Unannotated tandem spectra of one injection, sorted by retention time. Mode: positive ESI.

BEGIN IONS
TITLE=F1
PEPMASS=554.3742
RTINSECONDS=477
117.0920 1
175.1358 1
203.1149 1
255.1544 1
447.2972 1
551.3641 2
551.6371 1
551.8641 1
552.3498 1
552.8665 1
554.3736 100
END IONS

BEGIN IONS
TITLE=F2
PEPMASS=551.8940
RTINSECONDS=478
175.1331 83
233.1758 54
331.2086 55
389.2533 85
447.2962 100
505.3351 52
545.3704 57
END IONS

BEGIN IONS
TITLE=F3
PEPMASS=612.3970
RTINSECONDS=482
117.0574 2
371.2092 1
583.3925 5
583.9006 2
609.3410 3
610.3489 3
612.3993 100
END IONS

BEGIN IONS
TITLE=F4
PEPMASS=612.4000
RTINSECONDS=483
117.0583 2
223.1096 1
429.2507 1
583.3930 4
583.8938 2
584.3893 1
610.3514 2
612.3973 100
END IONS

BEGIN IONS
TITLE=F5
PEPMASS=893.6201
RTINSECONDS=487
893.4192 1
893.6203 100
END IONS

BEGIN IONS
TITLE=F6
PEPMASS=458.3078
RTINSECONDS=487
455.8033 5
456.3022 4
458.3050 100
END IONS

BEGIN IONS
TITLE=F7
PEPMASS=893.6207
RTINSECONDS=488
893.6216 100
END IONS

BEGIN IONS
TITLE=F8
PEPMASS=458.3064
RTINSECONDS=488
203.1138 2
437.7892 2
455.3016 4
455.8028 4
456.2962 2
458.3076 100
END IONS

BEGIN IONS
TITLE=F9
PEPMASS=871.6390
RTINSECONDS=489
99.0817 24
115.0774 14
117.0927 7
157.1241 100
158.1257 12
175.1328 5
215.1656 9
END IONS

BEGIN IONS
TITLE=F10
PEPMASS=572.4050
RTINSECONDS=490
99.0827 12
117.0922 100
175.1339 54
176.1367 11
186.1290 11
233.1716 17
255.1572 26
313.1998 31
331.2151 22
371.2429 24
372.2511 17
389.2533 76
390.2516 12
429.2876 18
447.2926 33
448.3082 11
505.3350 16
506.3372 16
END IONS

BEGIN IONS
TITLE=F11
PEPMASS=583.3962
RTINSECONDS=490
117.0935 1
580.3882 1
580.8887 1
583.3955 100
END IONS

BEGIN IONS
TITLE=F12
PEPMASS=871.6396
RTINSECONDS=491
99.0823 27
115.0774 13
117.0920 9
157.1237 100
158.1274 10
175.1338 7
215.1657 10
END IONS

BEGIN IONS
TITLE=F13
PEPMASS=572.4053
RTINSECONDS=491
59.0531 16
81.0335 17
115.0773 36
117.0932 100
175.1353 57
233.1769 23
255.1601 25
313.2002 62
331.2115 53
371.2404 31
389.2534 62
429.2769 25
447.2957 89
448.2960 15
487.3270 21
505.3414 43
545.3660 16
563.3818 36
END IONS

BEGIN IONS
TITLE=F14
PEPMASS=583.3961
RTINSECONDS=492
117.0934 1
175.1359 1
325.2176 1
389.2537 1
558.0151 1
580.3934 1
580.8876 1
583.3962 100
END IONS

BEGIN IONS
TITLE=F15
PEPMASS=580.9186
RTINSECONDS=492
117.0927 44
175.1350 37
233.1719 21
325.2212 100
326.2245 27
331.2137 21
389.2536 32
417.2219 31
417.7256 22
445.2779 19
447.2903 20
459.2099 73
485.2224 29
505.3332 33
545.3811 17
END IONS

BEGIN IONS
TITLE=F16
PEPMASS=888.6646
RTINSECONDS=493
99.0829 14
157.1238 31
158.1272 4
175.1330 6
215.1664 11
325.2183 100
326.2205 27
763.3728 7
764.3818 5
817.4639 12
818.4749 10
851.4084 5
888.6644 10
END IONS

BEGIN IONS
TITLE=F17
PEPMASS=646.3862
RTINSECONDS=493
161.0612 21
175.1136 7
177.0932 5
217.1243 100
218.1278 15
261.1506 54
262.1543 9
325.2189 97
326.2222 23
367.2298 6
END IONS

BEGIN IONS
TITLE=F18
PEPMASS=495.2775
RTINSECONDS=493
161.0611 84
162.0654 8
175.1134 58
176.1167 7
205.0874 6
217.1242 100
218.1276 21
255.1402 10
261.1507 80
262.1538 16
283.1374 7
293.1581 4
391.2308 14
END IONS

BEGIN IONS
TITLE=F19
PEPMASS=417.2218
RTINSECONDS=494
325.2189 100
326.2226 26
END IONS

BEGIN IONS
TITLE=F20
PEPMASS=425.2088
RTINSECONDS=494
325.2184 100
326.2227 25
338.0980 29
339.1003 6
END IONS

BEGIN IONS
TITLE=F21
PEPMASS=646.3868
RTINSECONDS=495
161.0617 21
175.1139 8
177.0933 5
217.1244 100
218.1279 14
261.1510 56
262.1540 10
325.2193 97
326.2222 23
367.2314 5
END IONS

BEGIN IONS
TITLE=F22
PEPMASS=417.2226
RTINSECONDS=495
325.2192 100
326.2247 24
END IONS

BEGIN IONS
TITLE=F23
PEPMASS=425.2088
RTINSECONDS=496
325.2187 100
326.2236 27
338.0994 30
339.1010 6
340.1027 5
END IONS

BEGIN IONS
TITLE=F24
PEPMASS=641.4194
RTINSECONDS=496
117.0545 3
161.0626 7
175.1157 3
177.0920 1
217.1245 24
261.1505 14
325.2187 26
326.2196 2
391.2303 1
612.4127 3
612.9194 1
641.4211 100
END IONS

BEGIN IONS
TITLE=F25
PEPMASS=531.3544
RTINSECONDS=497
529.3871 5
531.3522 100
END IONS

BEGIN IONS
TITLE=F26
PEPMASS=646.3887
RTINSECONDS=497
161.0605 20
175.1153 5
202.0764 6
217.1242 95
218.1288 21
261.1514 37
262.1579 8
325.2186 100
326.2235 36
327.2266 6
367.2350 8
642.9203 19
643.4362 7
END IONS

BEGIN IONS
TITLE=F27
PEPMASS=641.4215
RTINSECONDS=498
217.1215 9
261.1510 9
283.2637 3
325.2214 16
612.4170 8
612.9155 6
641.4172 100
END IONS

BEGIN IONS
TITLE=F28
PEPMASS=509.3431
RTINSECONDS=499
509.3416 100
509.8414 57
END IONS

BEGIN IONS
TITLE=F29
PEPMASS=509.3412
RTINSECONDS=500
509.3414 100
END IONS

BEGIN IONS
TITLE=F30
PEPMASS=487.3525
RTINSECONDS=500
485.3246 100
END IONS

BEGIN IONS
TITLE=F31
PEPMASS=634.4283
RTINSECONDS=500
117.0921 4
157.1266 6
337.0195 4
393.0938 6
525.1866 8
581.2468 15
582.2579 4
634.4283 100
END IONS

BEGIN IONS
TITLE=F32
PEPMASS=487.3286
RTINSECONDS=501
466.3103 1
487.3286 100
END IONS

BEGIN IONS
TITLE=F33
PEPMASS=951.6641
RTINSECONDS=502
157.1227 1
951.6646 100
END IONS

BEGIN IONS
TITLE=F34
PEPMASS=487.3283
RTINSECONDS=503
157.1234 1
466.3057 1
466.8124 1
484.3156 1
484.8275 1
487.3286 100
END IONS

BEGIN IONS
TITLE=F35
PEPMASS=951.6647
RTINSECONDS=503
157.1262 1
951.6645 100
END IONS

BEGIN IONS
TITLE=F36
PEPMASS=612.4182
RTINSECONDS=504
117.0936 1
175.1344 1
609.3421 1
609.4158 1
609.9179 1
610.3428 1
612.4178 100
END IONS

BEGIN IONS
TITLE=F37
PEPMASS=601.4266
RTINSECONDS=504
59.0534 13
99.0817 10
117.0929 100
157.1263 17
175.1366 51
233.1770 34
255.1544 22
313.2059 26
331.2213 20
371.2449 18
389.2570 50
390.2618 17
429.2846 24
447.2976 34
487.3260 17
505.3361 27
545.3690 13
563.3857 18
END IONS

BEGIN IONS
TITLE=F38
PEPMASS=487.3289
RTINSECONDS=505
371.2471 1
466.2971 1
466.8050 1
484.3219 1
484.8213 1
487.3291 100
END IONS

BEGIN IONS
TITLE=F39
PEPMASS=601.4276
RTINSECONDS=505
115.0760 10
117.0932 100
157.1220 10
175.1340 48
233.1779 38
255.1590 14
313.1998 25
314.2085 9
331.2136 27
371.2443 32
389.2533 47
390.2632 9
429.2873 22
447.2961 31
448.2911 10
487.3251 16
505.3385 25
563.3804 18
END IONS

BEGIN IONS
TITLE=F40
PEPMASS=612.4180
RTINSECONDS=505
117.0924 1
389.2533 1
609.9037 1
612.4185 100
END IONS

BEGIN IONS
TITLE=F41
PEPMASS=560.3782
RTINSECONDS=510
557.3695 2
560.3780 100
END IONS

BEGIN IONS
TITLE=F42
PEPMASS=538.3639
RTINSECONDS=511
89.0638 4
223.0644 15
225.0482 7
281.0532 5
285.0133 10
286.0136 7
299.0593 10
300.0676 6
355.0730 18
356.0747 5
538.3641 100
END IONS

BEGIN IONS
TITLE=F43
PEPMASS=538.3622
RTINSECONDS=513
282.2818 3
538.3622 100
END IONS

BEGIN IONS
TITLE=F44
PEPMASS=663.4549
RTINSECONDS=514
136.0639 11
661.4796 5
663.4518 100
END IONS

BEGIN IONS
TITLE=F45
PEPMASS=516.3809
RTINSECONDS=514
515.3643 3
515.3918 3
516.3502 100
516.8531 66
END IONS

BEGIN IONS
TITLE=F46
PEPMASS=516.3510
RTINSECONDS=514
157.1227 2
516.3493 100
END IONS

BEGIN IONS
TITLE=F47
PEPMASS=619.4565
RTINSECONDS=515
117.0932 5
175.1349 5
289.9476 5
329.9609 4
331.9554 10
351.9617 7
393.9740 19
413.9809 13
415.9752 13
455.9927 17
457.9872 5
475.9987 20
477.9940 38
540.0106 100
541.0101 9
558.0223 30
END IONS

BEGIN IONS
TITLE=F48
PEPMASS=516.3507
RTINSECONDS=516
157.1264 1
495.3267 3
495.8260 1
496.3318 1
513.3413 1
516.3503 100
END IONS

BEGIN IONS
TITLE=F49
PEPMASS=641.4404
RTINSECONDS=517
117.0940 1
157.1215 1
175.1349 1
389.2538 1
641.4389 100
END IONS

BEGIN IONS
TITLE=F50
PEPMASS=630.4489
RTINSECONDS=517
115.0750 14
117.0925 96
175.1347 100
233.1757 32
255.1607 14
313.2032 29
314.2122 13
331.2135 25
371.2429 14
389.2505 49
429.2888 29
447.3028 21
487.3259 19
505.3367 30
545.3718 26
563.3804 13
621.4219 22
622.4247 12
END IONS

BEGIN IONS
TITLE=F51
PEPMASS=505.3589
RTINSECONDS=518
99.0825 34
115.0774 20
117.0950 9
157.1237 100
215.1657 14
255.1603 13
295.1931 34
313.2005 9
353.2342 35
371.2449 51
411.2785 19
412.2826 11
427.2718 11
429.2868 53
430.2911 12
469.3179 24
487.3283 22
488.3307 9
END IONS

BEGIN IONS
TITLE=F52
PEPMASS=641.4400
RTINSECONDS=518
117.0913 1
175.1350 1
641.4390 100
END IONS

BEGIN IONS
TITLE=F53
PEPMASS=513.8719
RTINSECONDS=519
157.1241 63
429.2883 27
495.3305 100
END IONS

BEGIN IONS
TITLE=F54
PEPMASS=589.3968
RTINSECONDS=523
558.0261 2
587.0596 2
589.3965 100
END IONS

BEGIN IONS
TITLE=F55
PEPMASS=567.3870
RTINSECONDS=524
567.3828 100
567.8840 56
END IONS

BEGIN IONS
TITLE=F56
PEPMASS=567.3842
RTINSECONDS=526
282.2864 1
567.3851 100
END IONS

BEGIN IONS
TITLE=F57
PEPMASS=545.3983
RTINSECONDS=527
115.0774 83
524.3430 100
END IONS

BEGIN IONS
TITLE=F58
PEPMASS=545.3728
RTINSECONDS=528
157.1245 1
524.3474 1
524.8525 1
545.3723 100
END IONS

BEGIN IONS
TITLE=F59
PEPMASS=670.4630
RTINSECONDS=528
115.0796 1
117.0934 1
157.1250 1
175.1368 1
313.1998 1
670.4620 100
END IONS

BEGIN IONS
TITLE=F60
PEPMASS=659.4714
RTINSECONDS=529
99.0820 9
115.0787 10
117.0933 100
175.1355 53
176.1422 10
186.1273 12
233.1778 39
291.2195 15
313.2018 21
331.2145 8
371.2418 12
389.2577 20
429.2858 16
447.3011 8
487.3239 10
545.3741 13
603.4102 9
656.0586 13
END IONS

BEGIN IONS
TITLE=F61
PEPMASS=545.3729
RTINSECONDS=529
157.1255 1
524.3481 1
524.8517 1
545.3727 100
END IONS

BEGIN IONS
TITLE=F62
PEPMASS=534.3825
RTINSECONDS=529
99.0830 33
115.0779 23
117.0941 9
157.1248 100
158.1285 11
175.1371 8
215.1690 19
295.1922 25
313.2075 14
353.2333 28
371.2463 34
372.2520 8
411.2772 20
429.2875 44
430.2868 11
469.3205 17
487.3352 27
527.3638 11
END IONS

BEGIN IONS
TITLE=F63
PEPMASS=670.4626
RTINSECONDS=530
117.0938 1
175.1362 1
233.1771 1
670.4632 100
END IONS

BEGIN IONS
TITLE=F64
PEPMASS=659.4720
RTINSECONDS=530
117.0937 100
157.1254 13
175.1336 67
233.1784 29
255.1590 15
291.2210 16
313.2007 22
331.2128 16
371.2475 14
389.2575 34
390.2565 13
429.2851 20
447.2963 30
487.3283 13
505.3388 10
545.3716 16
563.3814 13
621.4221 12
END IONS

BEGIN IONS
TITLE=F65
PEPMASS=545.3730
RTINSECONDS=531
157.1248 1
524.3492 2
524.8524 1
545.3730 100
END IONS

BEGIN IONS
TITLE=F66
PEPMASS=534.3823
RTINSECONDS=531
81.0344 9
99.0831 35
115.0779 20
117.0944 16
157.1246 100
158.1291 11
215.1677 20
295.1933 17
313.2056 9
353.2357 37
371.2460 46
372.2475 12
411.2758 19
429.2876 42
430.2909 12
469.3225 12
487.3296 27
527.3591 12
END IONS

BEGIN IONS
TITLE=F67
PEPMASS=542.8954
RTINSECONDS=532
99.0830 12
115.0807 15
117.0955 10
157.1251 49
158.1272 10
215.1646 9
295.1974 11
313.2006 10
331.2136 10
371.2457 9
429.2814 12
487.3305 16
524.3497 100
524.8516 48
END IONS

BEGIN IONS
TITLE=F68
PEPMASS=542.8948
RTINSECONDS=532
99.0826 17
115.0799 16
157.1251 49
215.1649 10
295.1923 11
353.2317 10
371.2471 13
429.2912 13
447.2923 12
469.3201 12
505.3447 14
524.3528 100
524.8533 32
END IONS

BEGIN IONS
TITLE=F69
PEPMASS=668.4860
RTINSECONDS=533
108.0875 30
117.0932 100
175.1364 82
233.1751 63
255.1562 47
291.2168 31
313.2017 46
331.2125 52
371.2390 53
389.2545 61
447.2972 62
505.3360 67
563.3828 55
621.4228 41
END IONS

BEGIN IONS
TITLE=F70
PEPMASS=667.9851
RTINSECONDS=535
115.0786 52
117.0913 100
311.2992 74
389.2526 52
447.2970 81
505.3388 93
621.4167 56
END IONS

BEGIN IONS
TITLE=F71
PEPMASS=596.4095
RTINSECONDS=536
575.3852 2
575.8931 2
596.4058 100
END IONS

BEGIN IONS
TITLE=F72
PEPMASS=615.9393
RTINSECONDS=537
540.0027 100
END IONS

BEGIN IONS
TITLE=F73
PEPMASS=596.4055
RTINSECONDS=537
595.3992 2
595.4469 1
596.0810 2
596.4055 100
596.7272 1
END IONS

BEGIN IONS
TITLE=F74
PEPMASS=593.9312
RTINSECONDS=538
157.1266 71
590.3975 62
590.9064 100
591.0520 39
591.4122 63
END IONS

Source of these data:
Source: Mus musculus
Instrument: impact
Preparation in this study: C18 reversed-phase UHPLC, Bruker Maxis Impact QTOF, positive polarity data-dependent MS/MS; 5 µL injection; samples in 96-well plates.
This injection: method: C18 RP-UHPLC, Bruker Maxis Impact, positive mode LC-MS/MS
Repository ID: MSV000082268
